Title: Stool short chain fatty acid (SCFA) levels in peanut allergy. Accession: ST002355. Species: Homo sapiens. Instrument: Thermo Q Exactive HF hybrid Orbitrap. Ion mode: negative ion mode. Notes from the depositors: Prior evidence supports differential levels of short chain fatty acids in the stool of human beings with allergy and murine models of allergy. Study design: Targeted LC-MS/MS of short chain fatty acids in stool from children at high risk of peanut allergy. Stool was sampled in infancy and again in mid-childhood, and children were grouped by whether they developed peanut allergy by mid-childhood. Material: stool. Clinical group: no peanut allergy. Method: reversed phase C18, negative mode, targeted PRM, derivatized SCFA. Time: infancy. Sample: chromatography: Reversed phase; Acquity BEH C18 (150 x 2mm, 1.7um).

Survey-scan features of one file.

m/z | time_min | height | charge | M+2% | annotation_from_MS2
272.035 | 7.40 | 5.4e5 | 1 | 6 |
289.028 | 7.42 | 3.5e4 | 1 | 38 |
253.051 | 7.42 | 7.7e5 | 1 | 1 |
316.047 | 7.42 | 3.7e4 | - | - |
166.014 | 7.44 | 3.2e4 | - | - |
325.098 | 7.45 | 2.6e4 | 1 | - |
321.192 | 7.47 | 3.0e4 | - | - |
321.132 | 7.47 | 2.6e4 | - | - |
286.084 | 7.51 | 5.9e4 | 1 | - |
203.148 | 7.54 | 5.4e5 | 1 | - |
271.136 | 7.54 | 3.5e4 | - | - |
411.186 | 7.54 | 2.8e4 | 1 | - |
208.036 | 7.55 | 6.3e4 | 1 | - |
167.836 | 7.59 | 1.8e5 | - | - |
240.045 | 7.61 | 1.3e5 | 1 | 6 |
220.073 | 7.63 | 3.2e4 | - | - |
169.833 | 7.66 | 2.1e5 | - | - |
228.994 | 7.66 | 8.7e4 | - | - |
182.988 | 7.67 | 8.5e4 | - | - |
287.045 | 7.71 | 3.4e4 | - | - |
220.073 | 7.74 | 7.8e4 | 1 | - |
257.820 | 7.76 | 4.0e4 | - | - |
265.926 | 7.77 | 3.2e5 | 1 | 14 |
192.929 | 7.80 | 2.2e5 | - | - |
302.183 | 7.81 | 3.3e4 | - | - |
252.099 | 7.82 | 6.3e4 | 1 | - |
280.094 | 7.86 | 1.5e5 | 1 | - |
296.108 | 7.88 | 2.7e4 | - | - |
201.113 | 7.89 | 5.8e4 | - | - |
247.084 | 7.89 | 4.6e4 | 1 | - |
293.090 | 7.89 | 4.6e4 | 1 | - |
277.047 | 7.93 | 2.7e5 | 1 | - |
184.025 | 7.93 | 6.2e4 | 1 | - |
173.996 | 7.93 | 8.8e4 | 1 | 33 |
458.108 | 7.94 | 3.0e4 | 1 | - |
300.099 | 8.01 | 5.6e4 | - | - |
286.996 | 8.01 | 2.6e4 | - | - |
228.126 | 8.01 | 5.6e4 | - | - |
237.132 | 8.02 | 1.6e5 | 1 | - |
278.079 | 8.03 | 6.0e4 | - | - |
289.107 | 8.03 | 1.7e5 | 1 | - |
438.018 | 8.03 | 1.3e5 | - | - |
325.994 | 8.03 | 6.2e4 | - | - |
226.105 | 8.04 | 8.8e5 | 1 | 7 |
339.100 | 8.04 | 2.6e5 | 1 | - |
293.095 | 8.04 | 2.2e5 | 1 | - |
343.043 | 8.04 | 1.1e5 | - | - |
262.082 | 8.04 | 8.2e4 | - | - |
315.139 | 8.04 | 5.4e4 | - | - |
351.970 | 8.04 | 4.8e4 | - | - |
199.000 | 8.04 | 2.9e4 | - | - |
264.078 | 8.04 | 2.8e4 | - | - |
225.107 | 8.05 | 8.5e7 | 1 | 1 |
261.084 | 8.05 | 7.3e6 | 1 | 33 |
271.113 | 8.05 | 9.6e5 | 1 | - |
451.223 | 8.05 | 4.5e5 | 1 | - |
321.998 | 8.05 | 3.9e5 | 1 | 70 |
370.030 | 8.05 | 1.3e5 | - | - |
276.992 | 8.05 | 1.1e5 | - | - |
323.085 | 8.05 | 6.6e4 | - | - |
360.002 | 8.05 | 4.0e4 | - | - |
329.028 | 8.05 | 3.5e4 | - | - |
325.004 | 8.05 | 3.5e4 | - | - |
287.033 | 8.05 | 3.1e4 | - | - |
317.004 | 8.05 | 2.9e4 | - | - |
288.103 | 8.05 | 1.5e6 | - | - |
224.101 | 8.05 | 3.3e5 | - | - |
487.199 | 8.05 | 3.1e5 | 1 | 35 |
308.998 | 8.05 | 1.3e5 | - | - |
323.075 | 8.05 | 6.6e4 | - | - |
332.027 | 8.05 | 5.7e4 | - | - |
349.973 | 8.05 | 5.0e4 | - | - |
257.006 | 8.05 | 3.6e4 | - | - |
327.033 | 8.06 | 1.0e5 | - | - |
313.124 | 8.06 | 3.0e4 | - | - |
260.078 | 8.06 | 3.0e4 | - | - |
323.006 | 8.06 | 4.9e4 | - | - |
245.002 | 8.06 | 4.1e4 | - | - |
268.094 | 8.06 | 2.8e4 | - | - |
285.084 | 8.07 | 4.8e4 | - | - |
318.979 | 8.07 | 2.6e4 | - | - |
222.089 | 8.07 | 2.6e6 | 1 | - | C10H12N3O3-
258.065 | 8.07 | 1.9e5 | 1 | 36 |
223.086 | 8.08 | 2.8e4 | - | - |
296.145 | 8.08 | 3.9e4 | - | - |
180.923 | 8.08 | 5.3e4 | - | - |
308.126 | 8.09 | 3.7e4 | - | - |
257.820 | 8.09 | 3.2e4 | - | - |
207.837 | 8.10 | 1.1e5 | - | - |
217.866 | 8.10 | 4.7e4 | - | - |
171.831 | 8.10 | 3.6e4 | - | - |
167.836 | 8.10 | 1.0e5 | - | - |
228.994 | 8.10 | 4.7e4 | - | - |
192.929 | 8.11 | 2.2e5 | - | - |
169.833 | 8.11 | 8.2e4 | - | - |
255.822 | 8.11 | 3.2e4 | - | - |
275.017 | 8.12 | 4.7e4 | - | - |
232.764 | 8.12 | 3.5e4 | - | - |
229.132 | 8.12 | 1.6e5 | 1 | - |
277.908 | 8.12 | 9.4e4 | - | - |
230.766 | 8.12 | 3.1e4 | - | - |
234.762 | 8.13 | 2.8e4 | - | - |
290.038 | 8.13 | 3.4e4 | - | - |
254.061 | 8.14 | 2.7e5 | 1 | 4 |
211.000 | 8.14 | 7.0e4 | - | - |
264.063 | 8.14 | 5.0e4 | - | - |
444.128 | 8.15 | 5.3e4 | - | - |
325.994 | 8.15 | 6.2e4 | - | - |
349.973 | 8.15 | 5.2e4 | - | - |
325.004 | 8.15 | 5.2e4 | - | - |
178.815 | 8.15 | 3.0e4 | - | - |
487.199 | 8.16 | 2.8e5 | 1 | 30 |
438.018 | 8.16 | 1.3e5 | - | - |
323.075 | 8.16 | 6.8e4 | - | - |
360.002 | 8.16 | 4.8e4 | - | - |
265.911 | 8.16 | 2.7e4 | - | - |
225.107 | 8.16 | 7.2e7 | 1 | 1 |
261.084 | 8.16 | 6.1e6 | 1 | 31 |
288.103 | 8.16 | 1.4e6 | 1 | - |
271.113 | 8.16 | 1.1e6 | 1 | - |
226.105 | 8.16 | 6.9e5 | 1 | - |
321.998 | 8.16 | 4.1e5 | 1 | 67 |
370.030 | 8.16 | 1.5e5 | 1 | - |
184.916 | 8.16 | 1.0e5 | - | - |
152.046 | 8.16 | 3.5e4 | - | - |
317.004 | 8.16 | 2.7e4 | - | - |
451.223 | 8.17 | 3.6e5 | 1 | - |
339.101 | 8.17 | 2.8e5 | 1 | - |
224.101 | 8.17 | 2.0e5 | - | - |
293.095 | 8.17 | 2.0e5 | 1 | - |
327.033 | 8.17 | 8.3e4 | 1 | 51 |
262.082 | 8.17 | 8.2e4 | - | - |
315.140 | 8.17 | 6.0e4 | - | - |
191.013 | 8.17 | 4.9e4 | - | - |
212.996 | 8.17 | 2.8e4 | - | - |
193.009 | 8.17 | 2.7e4 | - | - |
260.078 | 8.17 | 2.6e4 | - | - |
343.044 | 8.17 | 9.9e4 | - | - |
182.101 | 8.17 | 2.9e4 | - | - |
264.078 | 8.17 | 2.7e4 | - | - |
323.006 | 8.18 | 8.1e4 | - | - |
323.085 | 8.18 | 6.4e4 | - | - |
285.084 | 8.18 | 6.3e4 | - | - |
332.027 | 8.18 | 5.9e4 | - | - |
268.094 | 8.18 | 4.5e4 | - | - |
448.204 | 8.18 | 3.0e4 | - | - |
283.002 | 8.18 | 2.7e4 | - | - |
258.065 | 8.18 | 2.2e5 | 1 | 33 |
228.114 | 8.18 | 4.2e4 | - | - |
324.999 | 8.18 | 2.6e4 | - | - |
222.089 | 8.18 | 3.0e6 | 1 | 1 | C10H12N3O3-
403.101 | 8.18 | 6.7e4 | 1 | - |
223.086 | 8.18 | 3.6e4 | - | - |
331.933 | 8.19 | 2.5e4 | - | - |
225.165 | 8.20 | 1.6e5 | - | - |
458.144 | 8.21 | 7.2e4 | 1 | - |
330.110 | 8.22 | 2.6e4 | - | - |
207.837 | 8.24 | 1.2e5 | - | - |
279.615 | 8.26 | 2.5e4 | - | - |
228.161 | 8.27 | 3.1e4 | - | - |
173.829 | 8.31 | 2.5e4 | - | - |
307.142 | 8.31 | 5.2e4 | 1 | - |
342.121 | 8.33 | 2.8e4 | 1 | - |
316.198 | 8.37 | 5.1e4 | 1 | - |
417.117 | 8.42 | 1.2e5 | 1 | - |
171.831 | 8.43 | 5.9e4 | - | - |
209.834 | 8.44 | 4.2e4 | - | - |
167.836 | 8.45 | 1.7e5 | - | - |
306.074 | 8.45 | 3.7e4 | - | - |
223.201 | 8.45 | 8.1e4 | 1 | - |
158.978 | 8.47 | 2.5e5 | - | - |
310.161 | 8.47 | 2.5e4 | - | - |
307.142 | 8.49 | 5.9e4 | 1 | - |
202.051 | 8.53 | 6.5e4 | 1 | - |
169.833 | 8.57 | 1.6e5 | - | - |
230.986 | 8.60 | 2.7e4 | - | - |
222.052 | 8.61 | 5.2e5 | 1 | - | C9H8N3O4-
223.201 | 8.62 | 1.6e5 | 1 | - |
379.235 | 8.63 | 3.1e4 | - | - |
387.107 | 8.64 | 2.1e5 | 1 | - |
310.161 | 8.64 | 4.8e4 | 1 | - |
373.091 | 8.64 | 3.1e5 | 1 | 2 |
257.820 | 8.64 | 4.0e4 | - | - |
192.929 | 8.65 | 2.2e5 | - | - |
197.808 | 8.66 | 2.9e4 | - | - |
347.245 | 8.70 | 6.8e4 | 1 | - |
205.840 | 8.71 | 1.2e5 | - | - |
198.093 | 8.71 | 3.1e4 | - | - |
217.164 | 8.73 | 9.4e4 | 1 | - |
269.046 | 8.73 | 2.5e5 | 1 | - |
263.878 | 8.80 | 2.5e5 | 1 | 65 |
363.774 | 8.80 | 3.7e4 | - | - |
267.873 | 8.80 | 3.4e4 | - | - |
165.978 | 8.81 | 1.3e5 | 1 | 9 |
361.777 | 8.81 | 2.6e4 | - | - |
294.983 | 8.82 | 4.5e4 | - | - |
217.164 | 8.89 | 1.6e5 | 1 | - |
194.924 | 8.89 | 9.2e4 | - | - |
293.007 | 8.89 | 1.3e5 | - | - |
322.141 | 8.89 | 1.3e5 | 1 | - |
231.006 | 8.91 | 6.1e4 | - | - |
401.122 | 8.92 | 1.5e5 | 1 | - |
437.099 | 8.92 | 2.5e4 | 1 | 41 |
215.129 | 8.94 | 1.9e5 | 1 | - |
228.991 | 8.94 | 1.1e5 | - | - |
266.115 | 8.97 | 9.0e4 | 1 | - |
274.997 | 8.97 | 3.5e4 | - | - |
344.145 | 8.97 | 3.2e4 | 1 | - |
445.112 | 8.97 | 2.7e4 | 1 | - |
399.107 | 8.98 | 6.1e4 | 1 | - |
341.126 | 8.99 | 5.0e4 | 1 | - |
257.186 | 9.01 | 6.3e4 | - | - |
487.238 | 9.02 | 3.8e4 | 1 | - |
347.245 | 9.04 | 4.1e4 | 1 | - |
171.831 | 9.07 | 5.3e4 | - | - |
245.161 | 9.10 | 3.8e5 | 1 | - |
281.138 | 9.10 | 2.5e4 | - | - |
171.980 | 9.11 | 1.9e5 | 1 | 31 |
244.154 | 9.11 | 4.5e4 | - | - |
442.149 | 9.12 | 3.4e4 | - | - |
247.001 | 9.14 | 1.4e5 | - | - |
171.831 | 9.15 | 4.7e4 | - | - |
487.238 | 9.16 | 8.7e4 | 1 | - |
183.004 | 9.16 | 1.6e5 | 1 | - |
299.100 | 9.16 | 1.4e5 | 1 | - |
282.110 | 9.16 | 4.3e4 | - | - |
332.995 | 9.16 | 4.2e4 | - | - |
236.104 | 9.17 | 4.2e6 | 1 | 1 |
272.081 | 9.17 | 2.5e5 | 1 | 33 |
334.993 | 9.17 | 3.0e4 | - | - |
237.101 | 9.17 | 4.5e4 | - | - |
192.929 | 9.19 | 2.3e5 | - | - |
339.110 | 9.19 | 5.0e4 | 1 | - |
260.997 | 9.21 | 2.9e4 | - | - |
342.052 | 9.21 | 3.6e5 | 1 | 68 |
326.989 | 9.21 | 7.1e4 | - | - |
343.060 | 9.21 | 5.8e4 | - | - |
307.051 | 9.21 | 5.1e4 | - | - |
369.000 | 9.21 | 4.9e4 | - | - |
251.148 | 9.21 | 4.9e4 | - | - |
253.010 | 9.21 | 2.8e4 | - | - |
372.023 | 9.21 | 2.6e4 | - | - |
363.097 | 9.22 | 1.7e5 | - | - |
345.058 | 9.22 | 5.3e4 | - | - |
282.135 | 9.22 | 4.7e4 | - | - |
337.058 | 9.22 | 2.9e4 | - | - |
245.160 | 9.23 | 7.6e7 | 1 | - |
281.138 | 9.23 | 6.8e6 | 1 | 30 |
308.157 | 9.23 | 1.7e6 | 1 | 2 |
291.166 | 9.23 | 1.6e6 | 1 | 2 |
246.158 | 9.23 | 7.1e5 | 1 | 10 |
491.329 | 9.23 | 4.8e5 | 1 | - |
359.154 | 9.23 | 3.0e5 | 1 | - |
313.148 | 9.23 | 2.6e5 | 1 | - |
390.084 | 9.23 | 1.4e5 | - | - |
347.086 | 9.23 | 8.2e4 | - | - |
343.128 | 9.23 | 6.9e4 | - | - |
352.081 | 9.23 | 4.8e4 | - | - |
349.082 | 9.23 | 4.5e4 | - | - |
358.148 | 9.23 | 3.6e4 | - | - |
252.990 | 9.23 | 2.6e4 | - | - |
244.155 | 9.24 | 9.5e6 | - | - |
280.131 | 9.24 | 7.9e5 | - | - |
242.177 | 9.24 | 3.3e5 | 1 | - |
282.128 | 9.24 | 2.5e5 | - | - |
307.150 | 9.24 | 2.1e5 | - | - |
490.323 | 9.24 | 1.3e5 | - | - |
458.071 | 9.24 | 1.1e5 | 1 | - |
279.125 | 9.24 | 9.9e4 | - | - |
370.026 | 9.24 | 5.5e4 | - | - |
343.138 | 9.24 | 5.3e4 | - | - |
380.055 | 9.24 | 3.1e4 | - | - |
309.154 | 9.24 | 2.6e4 | - | - |
237.036 | 9.24 | 2.6e4 | - | - |
290.160 | 9.25 | 2.0e5 | - | - |
335.193 | 9.25 | 5.2e4 | - | - |
346.047 | 9.25 | 5.2e4 | - | - |
335.014 | 9.25 | 2.8e4 | - | - |
333.177 | 9.25 | 2.7e4 | - | - |
243.148 | 9.25 | 1.2e6 | - | - |
312.142 | 9.25 | 3.6e4 | - | - |
306.144 | 9.25 | 3.6e4 | - | - |
362.091 | 9.25 | 2.9e4 | - | - |
242.142 | 9.26 | 1.9e5 | - | - |
343.043 | 9.26 | 3.5e4 | - | - |
337.014 | 9.26 | 3.4e4 | - | - |
192.928 | 9.26 | 2.0e5 | - | - |
341.045 | 9.26 | 4.7e4 | - | - |
223.098 | 9.27 | 3.3e4 | - | - |
385.091 | 9.27 | 3.9e4 | - | - |
194.924 | 9.27 | 9.2e4 | - | - |
232.764 | 9.28 | 3.7e4 | - | - |
234.762 | 9.28 | 2.7e4 | - | - |
207.837 | 9.29 | 1.0e5 | - | - |
262.912 | 9.29 | 2.6e4 | - | - |
299.100 | 9.30 | 1.2e5 | 1 | - |
228.991 | 9.30 | 5.9e4 | - | - |
236.104 | 9.30 | 4.3e6 | 1 | 1 |
272.081 | 9.30 | 2.5e5 | 1 | 33 |
282.110 | 9.30 | 6.3e4 | - | - |
255.822 | 9.30 | 4.0e4 | - | - |
334.993 | 9.30 | 2.9e4 | - | - |
237.101 | 9.31 | 4.2e4 | - | - |
332.995 | 9.31 | 4.8e4 | - | - |
326.188 | 9.32 | 2.7e4 | - | - |
205.839 | 9.32 | 1.0e5 | - | - |
194.924 | 9.33 | 9.3e4 | - | - |
469.227 | 9.33 | 3.6e4 | 1 | - |
409.091 | 9.34 | 4.7e4 | 1 | - |
217.928 | 9.34 | 3.1e4 | - | - |
215.930 | 9.35 | 3.3e4 | - | - |
331.080 | 9.38 | 1.3e5 | 1 | - |
167.836 | 9.39 | 1.5e5 | - | - |
169.833 | 9.39 | 1.3e5 | - | - |
171.831 | 9.39 | 4.7e4 | - | - |
427.101 | 9.43 | 9.2e4 | 1 | - |
171.831 | 9.43 | 4.6e4 | - | - |
261.100 | 9.43 | 2.8e4 | - | - |
300.099 | 9.44 | 5.2e5 | 1 | - | C15H14N3O4-
230.767 | 9.45 | 2.8e4 | - | - |
265.851 | 9.45 | 2.6e4 | - | - |
363.988 | 9.48 | 5.0e4 | - | - |
297.129 | 9.48 | 8.7e4 | - | - |
374.017 | 9.48 | 4.3e4 | - | - |
278.991 | 9.48 | 4.2e4 | - | - |
365.985 | 9.48 | 3.1e4 | - | - |
353.116 | 9.49 | 2.8e5 | 1 | - |
452.034 | 9.49 | 1.3e5 | 1 | - |
276.097 | 9.49 | 6.7e4 | - | - |
329.155 | 9.49 | 5.6e4 | - | - |
339.020 | 9.49 | 5.5e4 | - | - |
376.986 | 9.49 | 3.6e4 | - | - |
336.994 | 9.49 | 3.5e4 | - | - |
278.094 | 9.49 | 2.8e4 | - | - |
239.123 | 9.50 | 8.1e7 | 1 | - |
275.100 | 9.50 | 6.8e6 | 1 | 32 |
285.129 | 9.50 | 1.8e6 | 1 | - |
302.119 | 9.50 | 1.6e6 | 1 | - |
240.120 | 9.50 | 7.8e5 | 1 | 7 |
479.254 | 9.50 | 6.0e5 | 1 | 3 |
307.111 | 9.50 | 2.5e5 | 1 | - |
384.046 | 9.50 | 1.5e5 | 1 | - |
341.048 | 9.50 | 9.2e4 | - | - |
337.022 | 9.50 | 7.9e4 | - | - |
337.100 | 9.50 | 5.4e4 | - | - |
346.043 | 9.50 | 5.2e4 | - | - |
331.020 | 9.50 | 3.6e4 | - | - |
327.139 | 9.50 | 2.8e4 | - | - |
397.031 | 9.50 | 2.6e4 | - | - |
269.006 | 9.50 | 2.5e4 | - | - |
336.014 | 9.50 | 3.9e5 | 1 | 74 |
357.059 | 9.50 | 1.7e5 | 1 | - |
337.091 | 9.50 | 6.6e4 | - | - |
255.026 | 9.50 | 6.2e4 | - | - |
343.044 | 9.50 | 4.7e4 | - | - |
238.117 | 9.51 | 3.8e5 | - | - |
358.995 | 9.51 | 8.9e4 | - | - |
340.009 | 9.51 | 6.5e4 | - | - |
236.105 | 9.52 | 1.2e5 | - | - |
274.094 | 9.52 | 3.2e4 | - | - |
232.986 | 9.53 | 3.3e4 | - | - |
289.012 | 9.53 | 3.1e4 | - | - |
329.234 | 9.54 | 1.1e5 | 1 | - |
252.924 | 9.54 | 5.8e4 | - | - |
250.927 | 9.54 | 8.2e4 | - | - |
230.766 | 9.55 | 2.7e4 | - | - |
245.161 | 9.55 | 6.2e4 | - | - |
256.073 | 9.56 | 1.3e5 | 1 | - |
469.227 | 9.57 | 3.6e4 | 1 | - |
236.068 | 9.60 | 3.3e4 | - | - |
279.008 | 9.65 | 9.1e4 | - | - |
171.831 | 9.66 | 4.8e4 | - | - |
309.100 | 9.67 | 1.0e5 | 1 | - |
375.185 | 9.67 | 4.3e4 | 1 | - |
307.023 | 9.69 | 3.8e4 | - | - |
192.041 | 9.74 | 1.1e5 | 1 | - |
248.997 | 9.74 | 2.8e4 | - | - |
222.052 | 9.76 | 1.6e5 | 1 | - |
171.980 | 9.81 | 4.0e5 | 1 | 34 |
246.981 | 9.84 | 1.1e5 | 1 | - |
321.121 | 9.85 | 3.2e4 | - | - |
270.089 | 9.85 | 3.0e5 | 1 | - |
275.115 | 9.85 | 3.0e4 | - | - |
171.831 | 9.88 | 4.7e4 | - | - |
265.148 | 9.92 | 1.1e5 | - | - |
229.145 | 9.95 | 5.1e4 | 1 | - |
171.831 | 9.96 | 4.8e4 | - | - |
338.826 | 9.98 | 2.7e4 | - | - |
340.824 | 9.98 | 5.3e4 | - | - |
190.948 | 9.98 | 5.1e4 | - | - |
280.983 | 9.98 | 2.6e4 | - | - |
322.998 | 10.00 | 2.7e4 | - | - |
344.980 | 10.02 | 3.4e4 | - | - |
188.951 | 10.02 | 7.9e4 | - | - |
210.096 | 10.05 | 5.5e4 | - | - |
171.831 | 10.05 | 4.5e4 | - | - |
215.930 | 10.06 | 4.2e4 | - | - |
443.097 | 10.06 | 4.0e4 | 1 | - |
217.928 | 10.06 | 3.7e4 | - | - |
264.992 | 10.06 | 3.6e5 | - | - |
